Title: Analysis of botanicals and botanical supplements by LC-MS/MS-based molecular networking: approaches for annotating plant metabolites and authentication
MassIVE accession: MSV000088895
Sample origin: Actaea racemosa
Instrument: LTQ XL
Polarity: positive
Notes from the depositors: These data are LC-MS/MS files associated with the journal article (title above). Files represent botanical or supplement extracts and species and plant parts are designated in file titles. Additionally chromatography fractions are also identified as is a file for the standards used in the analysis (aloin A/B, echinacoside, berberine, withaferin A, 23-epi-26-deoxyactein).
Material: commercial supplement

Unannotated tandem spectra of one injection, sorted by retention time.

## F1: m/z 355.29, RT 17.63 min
strong (>30%): 267.03
medium (5-30%): 223.06 268.36 281.20 284.99 323.16 325.17 337.23 339.14
weak (<5%): 201.15 253.16 295.08 297.20 324.14 327.33 336.55 338.38

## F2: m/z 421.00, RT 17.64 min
strong (>30%): 362.82 389.24 402.36 403.36
medium (5-30%): 273.14 302.95 322.05 325.39 333.24 360.64 375.25 377.12 378.21 382.63 384.98 404.49 406.13 411.23

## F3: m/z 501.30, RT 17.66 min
strong (>30%): 347.17 483.34
medium (5-30%): 321.27 335.43 348.07 416.56 441.39 446.78 448.05 457.28 463.28 465.19 469.33 470.61 482.36 484.26 492.46 501.09

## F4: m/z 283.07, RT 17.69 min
strong (>30%): 225.01 251.04 265.13
medium (5-30%): 94.99 149.18 195.31 196.18 197.07 209.05 222.98 237.13 240.06 247.17 250.29 255.09 267.13 268.39 283.36

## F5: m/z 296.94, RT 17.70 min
strong (>30%): 265.01 279.02
medium (5-30%): 209.19 211.12 223.08 237.15 238.14 239.13 250.15 251.20 264.32 273.35 278.17 280.08 281.03 282.16 282.91
weak (<5%): 252.90

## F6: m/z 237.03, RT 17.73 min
strong (>30%): 178.95 204.98 207.08 219.12
medium (5-30%): 177.15 180.02 181.10 191.08 193.09 195.04 203.94 208.16 209.08 218.27 221.13 222.09 223.05 237.15

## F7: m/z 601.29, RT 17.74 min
strong (>30%): 395.14 439.15
medium (5-30%): 229.13 233.10 396.27 440.19 583.35
weak (<5%): 407.12 465.37 541.22 571.17 582.43

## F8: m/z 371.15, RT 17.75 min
strong (>30%): 355.07
medium (5-30%): 168.99 225.07 243.09 283.16 339.08 353.15
weak (<5%): 208.95 297.19 311.14 312.98 325.27 328.10

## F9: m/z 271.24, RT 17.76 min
strong (>30%): 197.12 238.97 253.00 254.04
medium (5-30%): 99.06 124.95 135.01 136.84 177.07 181.08 201.27 202.83 212.95 224.03 224.89 230.15 235.09 243.20

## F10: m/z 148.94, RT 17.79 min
strong (>30%): 116.82
medium (5-30%): 106.97 120.98 130.99 148.98
weak (<5%): 92.80 120.00 132.97

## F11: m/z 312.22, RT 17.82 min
strong (>30%): 279.97 294.09
medium (5-30%): 123.14 133.05 196.99 224.09 239.45 249.85 251.17 254.19 256.33 257.69 267.11 280.94 293.10 297.25 297.95 303.29

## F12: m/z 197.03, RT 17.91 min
strong (>30%): 164.90 169.07 179.08 182.00
medium (5-30%): 80.91 104.97 123.02 135.07 136.94 138.92 140.80 151.01 153.02 155.00 161.04 166.98 181.03 196.65
